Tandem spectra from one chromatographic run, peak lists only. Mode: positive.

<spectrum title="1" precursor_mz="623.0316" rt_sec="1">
<x>540.0032 623.0315 477.9848 558.0151 393.9629 475.9896 455.9828 413.9700 415.9660 331.9436 351.9500 289.9303 541.0068 457.9778 290.9137 291.9251 373.9557 353.9459</x>
<intensity>10000 7766 3825 3135 2484 2310 2172 1516 1484 1298 982 877 852 709 517 481 480 457</intensity>
</spectrum>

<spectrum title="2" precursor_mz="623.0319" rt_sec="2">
<x>540.0037 623.0312 477.9850 558.0150 393.9626 475.9897 455.9828 413.9699 415.9657 331.9427 541.0057 351.9499 289.9295 457.9786 395.9590 287.9348 353.9456 329.9472</x>
<intensity>10000 7353 4138 3366 2422 2317 2198 1617 1466 1427 968 871 764 599 486 483 474 472</intensity>
</spectrum>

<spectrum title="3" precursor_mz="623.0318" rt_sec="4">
<x>540.0039 623.0316 477.9853 558.0153 393.9628 475.9897 455.9819 413.9692 415.9659 331.9432 351.9500 541.0067 289.9299 457.9783 290.9142 269.9225 353.9465 373.9552</x>
<intensity>10000 7634 3782 3528 2434 2295 1980 1552 1303 1270 1061 860 752 739 547 515 508 500</intensity>
</spectrum>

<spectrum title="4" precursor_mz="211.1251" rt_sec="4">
<x>154.0489 70.0296 211.1246 138.1017 98.0286 114.0622 183.1274 122.9951 153.0410 134.9963 86.0630 155.1295 104.9819 111.9977 132.9763 110.0308 155.0532 127.0586</x>
<intensity>10000 8330 7778 7085 3918 3918 3530 1923 1565 1508 1367 1367 1135 1107 923 908 880 875</intensity>
</spectrum>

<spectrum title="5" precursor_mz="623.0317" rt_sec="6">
<x>540.0035 623.0320 477.9851 558.0156 393.9627 475.9893 455.9821 413.9700 415.9661 331.9430 351.9507 541.0065 289.9305 457.9797 373.9551 395.9597 290.9145 287.9355</x>
<intensity>10000 7150 3771 3324 2658 2296 2011 1633 1444 1382 1028 856 846 662 526 515 499 472</intensity>
</spectrum>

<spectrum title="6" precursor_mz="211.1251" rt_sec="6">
<x>154.0490 211.1241 138.1018 70.0293 98.0284 114.0615 122.9956 183.1280 153.0414 134.9959 104.9823 155.1282 86.0625 155.0538 127.0582 72.0087 110.0303 148.9884</x>
<intensity>10000 8408 8018 8013 4722 4326 3181 2244 2119 1989 1820 1730 1605 1321 1127 1052 1032 952</intensity>
</spectrum>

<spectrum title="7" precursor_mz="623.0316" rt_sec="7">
<x>540.0034 623.0313 477.9850 558.0152 475.9893 393.9626 455.9821 413.9696 415.9647 331.9429 351.9509 541.0070 289.9301 457.9779 353.9471 290.9147 291.9251 373.9554</x>
<intensity>10000 7035 3712 3178 2392 2284 1956 1576 1377 1290 960 873 738 716 526 511 465 464</intensity>
</spectrum>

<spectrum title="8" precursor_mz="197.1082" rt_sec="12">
<x>154.0492 70.0288 124.0837 132.9308 98.0279 197.1075 169.1096 150.9440 153.0411 141.1122 142.9287 100.0446 98.9450 116.9560 124.9900 70.9220 72.0459 155.0564</x>
<intensity>10000 6636 5815 5347 4275 4080 3164 2805 2456 1506 1500 1489 1466 1199 1170 736 701 643</intensity>
</spectrum>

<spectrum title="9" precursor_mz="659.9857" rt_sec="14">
<x>191.0550 219.0634 657.3708 657.2932 658.2936 177.0422 189.0666 365.0934 129.0749 155.0604 658.3616 104.9629 186.9749 172.9573 171.0538 213.9871 657.8015 254.9674</x>
<intensity>10000 5728 3586 2469 2130 2070 2053 1648 1599 1588 1434 1401 1381 1348 1320 1227 1227 1188</intensity>
</spectrum>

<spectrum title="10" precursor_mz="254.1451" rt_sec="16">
<x>195.0923 167.0947 125.0429 98.0285 194.1080 254.1454 196.0954 70.0291</x>
<intensity>10000 3765 2189 1216 937 820 727 454</intensity>
</spectrum>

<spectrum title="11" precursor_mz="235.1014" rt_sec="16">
<x>110.0415 235.1015 162.0788 82.0186 217.0898 207.1045 93.0125 166.0373 83.0266 154.0490 70.0293</x>
<intensity>10000 4810 1780 837 789 676 635 587 545 533 508</intensity>
</spectrum>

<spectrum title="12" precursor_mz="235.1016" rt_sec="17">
<x>110.0415 235.1018 162.0790 82.0185 217.0903 207.1044 93.0126 83.0264 70.0294 154.0490 166.0379</x>
<intensity>10000 4231 1453 861 718 673 620 585 565 530 433</intensity>
</spectrum>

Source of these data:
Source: Staphylococcus sp.
Acquired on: impact HD
Run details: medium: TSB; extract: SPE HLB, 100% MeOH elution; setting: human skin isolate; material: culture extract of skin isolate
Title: Human Skin Microbiome Isolates
Accession: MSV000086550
